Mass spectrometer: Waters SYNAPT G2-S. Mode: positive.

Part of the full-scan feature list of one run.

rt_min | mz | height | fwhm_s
0.11 | 652.435 | 9.8e2 | 11
0.14 | 332.982 | 1.7e3 | 5
0.14 | 649.453 | 1.4e3 | 4
0.14 | 413.282 | 1.2e3 | 15
0.16 | 957.785 | 1.2e3 | 7
0.17 | 366.305 | 1.3e3 | 6
0.17 | 1002.727 | 1.2e3 | 14
0.19 | 964.759 | 1.4e3 | 12
0.19 | 1001.244 | 1.4e3 | 11
0.19 | 700.447 | 1.2e3 | 13
0.19 | 629.339 | 1.1e3 | 8
0.21 | 682.021 | 1.1e3 | 10
0.23 | 751.222 | 3.2e3 | 14
0.23 | 927.810 | 1.5e3 | 12
0.23 | 621.420 | 1.4e3 | 5
0.23 | 660.008 | 1.4e3 | 14
0.23 | 958.719 | 1.4e3 | 8
0.23 | 1080.838 | 1.3e3 | 7
0.23 | 768.301 | 1.2e3 | 13
0.23 | 893.732 | 1.2e3 | 8
0.23 | 776.654 | 1.1e3 | 13
0.24 | 920.733 | 1.5e3 | 11
0.24 | 1057.741 | 1.4e3 | 12
0.24 | 936.600 | 1.4e3 | 12
0.24 | 913.793 | 1.3e3 | 9
0.24 | 832.666 | 1.3e3 | 7
0.24 | 716.467 | 1.2e3 | 7
0.24 | 472.595 | 1.0e3 | 11
0.26 | 409.288 | 1.8e3 | 6
0.26 | 332.974 | 1.5e3 | 7
0.26 | 969.860 | 1.3e3 | 11
0.26 | 467.244 | 1.3e3 | 10
0.26 | 612.580 | 1.3e3 | 9
0.26 | 568.499 | 1.2e3 | 9
0.26 | 459.325 | 1.2e3 | 9
0.26 | 909.765 | 1.1e3 | 9
0.26 | 628.523 | 1.1e3 | 12
0.26 | 1120.387 | 1.1e3 | 7
0.26 | 700.585 | 1.0e3 | 9
0.26 | 444.297 | 9.5e2 | 7
0.26 | 332.926 | 9.3e2 | 9
0.28 | 772.643 | 1.2e3 | 14
0.28 | 465.227 | 1.0e3 | 8
0.28 | 623.477 | 8.8e2 | 6
0.29 | 749.547 | 1.6e3 | 15
0.29 | 919.740 | 1.3e3 | 11
0.29 | 707.514 | 1.3e3 | 8
0.29 | 517.369 | 1.2e3 | 6
0.29 | 654.627 | 1.2e3 | 11
0.29 | 911.288 | 1.1e3 | 6
0.29 | 371.241 | 9.9e2 | 10
0.31 | 674.530 | 1.6e3 | 6
0.31 | 735.170 | 1.4e3 | 11
0.31 | 672.439 | 1.4e3 | 11
0.31 | 388.269 | 1.2e3 | 6
0.33 | 898.768 | 1.7e3 | 12
0.39 | 441.319 | 5.4e3 | 4
0.41 | 260.059 | 9.0e3 | 3
0.41 | 261.124 | 4.4e3 | 4
0.41 | 335.970 | 3.7e3 | 4
0.43 | 227.128 | 7.9e3 | 4
0.43 | 308.185 | 7.8e3 | 3
0.43 | 402.283 | 6.4e3 | 7
0.43 | 253.154 | 4.5e3 | 4
0.43 | 341.080 | 4.3e3 | 3
0.43 | 400.269 | 3.8e3 | 8
0.43 | 197.129 | 3.3e3 | 11
0.43 | 140.002 | 3.1e3 | 6
0.43 | 116.986 | 2.9e3 | 7
0.43 | 180.102 | 2.5e3 | 12
0.43 | 158.013 | 1.8e3 | 5
0.44 | 296.149 | 8.0e3 | 4
0.44 | 468.158 | 6.4e3 | 3
0.44 | 316.211 | 5.3e3 | 6
0.44 | 135.044 | 4.9e3 | 4
0.44 | 297.121 | 4.3e3 | 4
0.44 | 239.140 | 4.1e3 | 4
0.44 | 281.149 | 3.8e3 | 3
0.44 | 326.196 | 3.8e3 | 4
0.44 | 355.151 | 1.9e3 | 5
0.44 | 118.065 | 1.6e3 | 10
0.46 | 279.131 | 8.4e3 | 4
0.46 | 337.175 | 7.4e3 | 4
0.46 | 511.213 | 6.3e3 | 4
0.46 | 555.241 | 6.0e3 | 5
0.46 | 537.485 | 5.4e3 | 14
0.46 | 369.351 | 5.1e3 | 5
0.46 | 267.131 | 4.2e3 | 10
0.46 | 276.180 | 4.1e3 | 4
0.46 | 848.766 | 3.5e3 | 8
0.46 | 820.734 | 3.4e3 | 7
0.46 | 245.150 | 3.3e3 | 6
0.46 | 174.092 | 3.1e3 | 8
0.46 | 794.719 | 3.0e3 | 13
0.46 | 299.099 | 2.5e3 | 4
0.46 | 258.169 | 2.4e3 | 10
0.46 | 806.719 | 2.2e3 | 7
0.46 | 340.175 | 2.1e3 | 19
0.46 | 300.180 | 2.0e3 | 14
0.46 | 319.164 | 1.9e3 | 5
